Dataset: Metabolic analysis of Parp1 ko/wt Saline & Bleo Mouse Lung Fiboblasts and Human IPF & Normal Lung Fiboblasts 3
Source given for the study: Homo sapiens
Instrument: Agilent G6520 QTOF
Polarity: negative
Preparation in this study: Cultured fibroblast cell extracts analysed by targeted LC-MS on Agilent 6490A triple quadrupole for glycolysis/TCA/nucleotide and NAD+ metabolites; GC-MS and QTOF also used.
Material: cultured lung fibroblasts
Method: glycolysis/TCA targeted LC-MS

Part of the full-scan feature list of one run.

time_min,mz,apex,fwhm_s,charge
33.79,435.077,9.2e2,7,-
33.79,417.069,8.6e2,17,-
33.79,312.910,6.4e2,13,-
33.79,286.912,5.5e2,27,-
33.79,960.981,5.5e2,35,-
33.79,187.096,5.3e2,26,-
33.81,1006.981,5.4e2,5,-
33.81,503.961,5.2e2,8,-
33.82,271.089,8.5e2,6,-
33.82,725.520,5.0e2,30,-
33.86,262.062,9.0e2,36,-
33.86,181.006,6.5e2,8,-
33.86,840.006,5.8e2,30,-
33.87,150.934,9.1e2,18,-
33.87,183.003,7.8e2,30,-
33.87,152.932,7.3e2,25,-
33.87,1080.005,5.9e2,38,-
33.89,347.012,6.6e2,13,-
33.89,1036.055,5.5e2,12,-
33.89,187.099,4.8e2,10,-
33.91,113.020,7.1e2,16,-
33.91,357.932,6.4e2,22,-
33.91,968.985,5.6e2,12,-
33.92,305.015,9.8e2,6,-
33.92,174.954,5.9e2,33,-
33.92,211.065,5.8e2,11,-
33.94,293.177,7.2e2,72,-
33.94,989.011,5.8e2,15,-
33.94,984.997,5.0e2,26,-
33.96,313.078,5.8e2,21,-
33.96,276.047,5.1e2,23,-
33.97,271.157,7.2e2,18,-
33.97,177.042,7.0e2,7,-
33.97,286.914,5.3e2,14,-
33.99,435.082,1.1e3,110,-
34.02,225.077,8.1e2,54,-
34.02,303.232,5.6e2,15,-
34.04,174.990,8.6e2,11,-
34.04,150.931,7.3e2,10,-
34.04,339.027,6.3e2,28,-
34.04,158.080,5.3e2,16,-
34.06,92.927,6.8e2,35,-
34.06,242.174,5.3e2,11,-
34.07,269.247,7.4e2,10,-
34.07,113.022,5.3e2,11,-
34.09,330.918,7.3e2,20,-
34.09,165.038,7.1e2,4,-
34.09,197.806,6.4e2,36,-
34.10,137.890,7.4e2,5,-
34.10,313.075,6.2e2,9,-
34.12,271.085,8.0e2,39,-
34.12,199.166,5.8e2,11,-
34.12,249.977,5.1e2,13,-
34.14,1006.966,5.8e2,12,-
34.15,305.245,7.4e2,11,-
34.15,234.004,5.4e2,12,-
34.15,152.935,5.3e2,5,-
34.15,280.974,5.2e2,11,-
34.17,250.038,7.4e2,12,-
34.17,593.978,7.0e2,57,-
34.17,265.147,6.8e2,40,-
34.17,286.104,5.9e2,14,-
34.17,725.527,5.3e2,6,-
34.19,177.039,8.9e2,49,-
34.19,158.083,6.1e2,15,-
34.20,151.055,9.1e2,23,-
34.20,316.064,8.7e2,11,-
34.22,357.933,7.4e2,18,-
34.22,242.177,6.8e2,20,-
34.24,262.058,7.9e2,11,-
34.24,209.069,6.7e2,11,-
34.24,272.880,5.9e2,6,-
34.25,286.910,5.0e2,26,-
34.27,150.935,7.5e2,13,-
34.27,130.088,6.4e2,14,-
34.29,239.061,9.7e2,13,-
34.29,828.982,7.2e2,6,-
34.29,187.097,5.4e2,27,-
34.30,152.931,7.1e2,13,-
34.32,388.129,7.0e2,7,-
34.32,329.092,6.2e2,33,-
34.32,211.062,5.5e2,13,-
34.35,112.987,5.1e2,18,-
34.35,388.820,5.0e2,37,-
34.35,242.218,4.9e2,19,-
34.37,312.907,5.6e2,18,-
34.39,277.043,5.6e2,13,-
34.39,173.954,5.0e2,6,-
34.40,121.032,1.0e3,12,-
34.40,232.924,9.4e2,46,-
34.40,299.001,8.7e2,31,-
34.40,192.068,5.1e2,8,-
34.42,357.929,9.5e2,20,-
34.42,176.987,7.8e2,8,-
34.42,380.988,5.1e2,8,-
34.44,209.068,9.0e2,18,-
34.45,258.922,7.9e2,6,-
34.45,969.001,5.9e2,22,-
34.47,339.032,6.6e2,14,-
34.49,130.991,4.8e2,11,-
34.50,347.007,7.4e2,57,-
34.50,1036.057,4.8e2,17,-
34.52,345.086,9.8e2,16,-
34.52,345.009,8.6e2,12,-
34.52,325.019,7.2e2,17,-
34.52,113.021,7.2e2,18,-
34.52,481.961,7.0e2,10,-
34.52,303.233,6.6e2,11,-
34.52,1005.009,6.4e2,41,-
34.52,250.041,5.7e2,5,-
34.52,984.965,5.7e2,8,-
34.52,201.036,5.6e2,10,-
34.54,330.917,7.4e2,40,-
34.54,137.891,6.0e2,19,-
34.57,262.059,6.9e2,15,-
34.57,286.102,5.8e2,34,-
34.57,242.173,5.3e2,5,-
34.60,347.094,7.6e2,19,-
34.60,388.130,5.4e2,19,-
34.62,1006.980,5.8e2,32,-
34.64,1080.004,5.7e2,24,-
34.65,417.072,9.0e2,42,-
34.65,345.011,6.8e2,7,-
34.65,269.246,6.8e2,23,-
34.65,962.997,6.7e2,17,-
34.65,469.940,6.2e2,39,-
34.65,329.095,5.9e2,13,-
34.67,423.092,8.9e2,44,-
34.67,195.030,8.0e2,16,-
34.67,608.106,5.5e2,18,-
34.70,253.218,1.0e3,22,-
34.70,347.085,6.5e2,13,-
34.70,277.050,5.3e2,14,-
34.70,92.929,4.9e2,14,-
34.72,271.155,6.7e2,11,-
34.73,305.019,1.0e3,13,-
34.73,1176.231,8.5e2,10,-
34.73,195.809,5.5e2,39,-
34.75,357.931,8.5e2,10,-
34.75,181.003,7.1e2,18,-
34.75,969.000,5.7e2,15,-
34.75,725.525,5.6e2,14,-
34.75,279.233,5.0e2,11,-
34.77,1006.990,5.3e2,8,-
34.78,603.958,7.6e2,75,-
34.78,984.979,5.5e2,15,-
34.78,1092.134,5.1e2,25,-
34.80,469.946,6.1e2,16,-
34.80,151.050,6.0e2,7,-
34.83,286.913,5.4e2,10,-
34.83,190.011,5.3e2,5,-
34.85,209.065,5.5e2,10,-
34.87,423.087,6.5e2,4,-
34.87,709.943,6.2e2,9,-
34.87,345.005,6.2e2,5,-
34.93,210.933,9.6e2,4,-
